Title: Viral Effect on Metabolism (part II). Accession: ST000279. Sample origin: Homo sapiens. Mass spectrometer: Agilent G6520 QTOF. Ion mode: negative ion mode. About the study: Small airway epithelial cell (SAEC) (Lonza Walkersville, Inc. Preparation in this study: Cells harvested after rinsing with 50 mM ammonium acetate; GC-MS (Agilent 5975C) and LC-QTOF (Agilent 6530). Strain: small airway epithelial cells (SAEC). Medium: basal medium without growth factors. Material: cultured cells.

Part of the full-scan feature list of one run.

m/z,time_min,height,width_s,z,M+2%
186.976,19.62,1.6e3,4,-,-
312.986,19.62,1.2e3,41,-,-
489.282,19.64,1.8e3,8,-,-
304.170,19.64,1.2e3,28,-,-
210.915,19.65,2.7e3,219,-,-
291.214,19.65,1.3e3,219,-,-
220.887,19.65,1.1e3,23,-,-
275.106,19.67,1.3e3,115,-,-
475.294,19.67,1.3e3,10,-,-
391.253,19.69,1.7e3,7,-,-
448.269,19.69,1.5e3,220,-,-
475.300,19.69,1.2e3,11,-,-
499.271,19.69,1.2e3,23,-,-
463.288,19.72,1.7e3,19,-,-
274.054,19.72,1.3e3,16,-,-
205.052,19.72,1.3e3,13,-,-
198.955,19.72,1.2e3,12,-,-
255.026,19.72,1.1e3,10,-,-
330.993,19.72,1.1e3,10,-,-
227.204,19.74,1.1e3,10,-,-
247.053,19.75,3.4e3,71,-,-
519.932,19.75,2.3e3,11,-,-
402.009,19.77,2.7e3,9,-,-
525.935,19.77,1.3e3,9,-,-
310.900,19.79,1.3e3,23,-,-
132.998,19.80,1.4e3,36,-,-
271.080,19.80,1.1e3,45,-,-
483.965,19.82,2.9e3,14,1,-
325.019,19.84,1.4e3,110,-,-
983.994,19.84,1.3e3,11,-,-
249.024,19.85,2.7e3,79,-,-
520.918,19.85,2.2e3,13,-,-
526.918,19.85,1.3e3,15,-,-
402.994,19.87,3.3e3,12,-,-
365.231,19.87,1.6e3,12,-,-
134.971,19.87,1.5e3,105,-,-
263.037,19.87,1.4e3,14,-,-
542.900,19.87,1.3e3,13,-,-
505.460,19.90,1.2e3,14,-,-
210.919,19.92,2.3e3,29,-,-
307.076,19.92,1.3e3,34,-,-
744.084,19.94,2.7e3,11,1,-
475.301,19.94,1.1e3,8,-,-
661.900,19.95,1.5e3,33,-,-
297.197,19.95,1.1e3,8,-,-
392.903,19.97,3.2e3,26,-,-
567.923,19.97,1.2e3,34,-,-
253.216,19.97,1.2e3,83,-,-
158.925,19.99,3.1e3,37,-,-
371.537,19.99,2.1e3,12,-,-
528.461,19.99,1.2e3,25,-,-
954.260,19.99,1.1e3,30,-,-
566.935,20.00,1.3e3,6,-,-
645.924,20.02,1.8e3,29,-,-
307.077,20.02,1.4e3,9,-,-
517.973,20.02,1.4e3,25,-,-
754.045,20.02,1.2e3,31,-,-
354.857,20.02,1.1e3,39,-,-
566.931,20.04,1.4e3,23,-,-
264.475,20.04,1.3e3,20,-,-
623.943,20.05,2.5e3,30,1,-
932.286,20.07,1.4e3,35,1,-
516.019,20.07,1.3e3,27,-,-
408.010,20.09,2.1e3,32,1,-
263.037,20.09,1.4e3,22,-,-
346.055,20.10,3.7e3,31,-,-
521.004,20.10,1.8e3,34,-,-
625.942,20.10,1.3e3,27,-,-
581.898,20.10,1.2e3,35,-,-
609.958,20.10,1.2e3,34,-,-
237.091,20.10,1.1e3,31,-,-
760.193,20.12,2.2e3,26,1,27
547.944,20.12,2.1e3,29,-,-
311.469,20.12,1.7e3,18,-,-
196.994,20.12,1.3e3,6,-,-
447.998,20.14,2.9e3,34,-,-
550.944,20.14,1.7e3,28,-,-
530.961,20.14,1.1e3,26,-,-
551.942,20.14,1.1e3,17,-,-
208.934,20.15,1.7e3,59,-,-
535.949,20.15,1.3e3,23,-,-
176.978,20.17,1.3e3,16,-,-
263.976,20.18,1.4e3,30,-,-
1034.981,20.18,1.1e3,38,-,-
551.938,20.22,1.1e3,10,-,-
347.210,20.28,1.2e3,23,-,-
249.022,20.30,2.7e3,14,-,-
489.278,20.30,1.3e3,7,-,-
418.248,20.30,1.1e3,21,-,-
186.977,20.38,2.0e3,18,-,-
338.897,20.40,1.1e3,15,-,-
247.051,20.42,3.3e3,11,-,-
365.228,20.42,1.7e3,9,-,-
475.302,20.42,1.2e3,19,-,-
276.222,20.45,2.2e3,346,-,-
359.201,20.47,1.2e3,70,-,-
489.276,20.48,1.6e3,15,-,-
176.979,20.48,1.4e3,12,-,-
188.937,20.48,1.1e3,29,-,-
487.278,20.52,1.2e3,33,-,-
186.975,20.55,2.0e3,7,-,-
263.040,20.57,1.4e3,11,-,-
609.356,20.58,1.4e3,14,-,-
330.996,20.58,1.2e3,51,-,-
955.972,20.60,3.7e3,4,-,-
983.998,20.60,3.4e3,4,-,-
1177.240,20.60,1.4e3,5,-,-
263.036,20.60,1.4e3,21,-,-
957.971,20.60,1.2e3,9,-,-
435.285,20.62,2.7e3,169,-,-
365.232,20.62,2.0e3,4,-,-
450.314,20.62,1.9e3,130,-,-
241.217,20.62,1.1e3,181,-,-
192.070,20.62,1.1e3,37,-,-
196.994,20.65,1.5e3,25,-,-
477.332,20.65,1.3e3,13,-,-
134.972,20.67,1.4e3,18,-,-
419.273,20.70,1.2e3,17,-,-
116.998,20.70,1.1e3,15,-,-
365.230,20.72,1.5e3,5,-,-
173.078,20.72,1.3e3,8,-,-
409.279,20.72,1.2e3,85,-,-
195.034,20.75,1.2e3,79,-,-
215.036,20.75,1.2e3,56,-,-
461.287,20.77,1.8e3,110,-,-
463.286,20.77,1.7e3,39,-,-
423.275,20.78,1.7e3,113,-,-
489.276,20.80,1.4e3,25,-,-
205.054,20.80,1.1e3,66,-,-
609.352,20.83,1.5e3,195,-,-
214.913,20.85,1.4e3,16,-,-
210.917,20.88,3.1e3,50,-,-
176.931,20.88,1.7e3,108,-,-
271.082,20.88,1.2e3,39,-,-
365.239,20.90,1.5e3,11,-,-
274.881,20.90,1.2e3,48,-,-
176.977,20.90,1.1e3,40,-,-
375.180,20.93,1.2e3,49,-,-
325.020,20.95,1.6e3,70,-,-
375.177,20.97,1.2e3,54,-,-
338.986,20.97,1.1e3,12,-,-
419.267,20.98,1.2e3,22,-,-
263.038,21.02,1.6e3,25,-,-
132.996,21.02,1.3e3,70,-,-
235.180,21.03,1.1e3,54,-,-
214.912,21.03,1.1e3,9,-,-
477.332,21.05,1.2e3,8,-,-
123.034,21.05,1.1e3,33,-,-
463.990,21.08,2.2e3,15,1,-
559.936,21.10,3.3e3,15,1,12
286.910,21.10,1.9e3,25,-,-
271.080,21.10,1.2e3,48,-,-
565.940,21.13,2.3e3,15,-,-
271.472,21.13,1.6e3,8,-,-
356.996,21.15,1.1e3,13,-,-
581.923,21.17,2.2e3,14,-,-
214.915,21.17,1.3e3,14,-,-
463.289,21.18,1.5e3,11,-,-
489.285,21.22,1.5e3,11,-,-
304.168,21.23,1.1e3,6,-,-
176.931,21.25,1.8e3,46,-,-
123.034,21.27,1.1e3,16,-,-
286.048,21.27,1.1e3,66,-,-
276.224,21.30,2.6e3,12,-,-
591.336,21.32,1.6e3,137,-,-
347.212,21.32,1.2e3,28,-,-
475.298,21.32,1.2e3,102,-,-
186.978,21.33,1.7e3,7,-,-
263.038,21.33,1.5e3,34,-,-
463.282,21.33,1.4e3,8,-,-
583.343,21.33,1.3e3,68,-,-
210.920,21.37,2.6e3,15,-,-
196.994,21.38,1.7e3,100,-,-
477.329,21.38,1.1e3,33,-,-
132.999,21.40,1.3e3,14,-,-
391.249,21.43,1.4e3,42,-,-
489.274,21.43,1.2e3,8,-,-
254.904,21.43,1.1e3,49,-,-
432.265,21.48,1.7e3,279,-,-
345.013,21.50,1.2e3,72,-,-
204.913,21.52,1.7e3,140,-,-
330.996,21.52,1.4e3,77,-,-
192.071,21.52,1.1e3,14,-,-
565.321,21.53,1.1e3,73,-,-
473.279,21.55,2.3e3,215,-,-
259.921,21.58,1.5e3,76,-,-
94.981,21.58,1.2e3,93,-,-
419.272,21.58,1.1e3,19,-,-
271.028,21.60,2.0e3,115,-,-
365.235,21.60,1.2e3,5,-,-
608.383,21.60,1.1e3,220,-,-
463.291,21.63,1.4e3,9,-,-
489.279,21.63,1.3e3,32,-,-
288.909,21.65,1.2e3,27,-,-
176.979,21.68,1.2e3,25,-,-
418.251,21.70,1.1e3,33,-,-
325.021,21.77,1.5e3,94,-,-
234.921,21.80,2.3e3,28,-,-
255.024,21.80,1.4e3,85,-,-
123.034,21.82,1.2e3,19,-,-
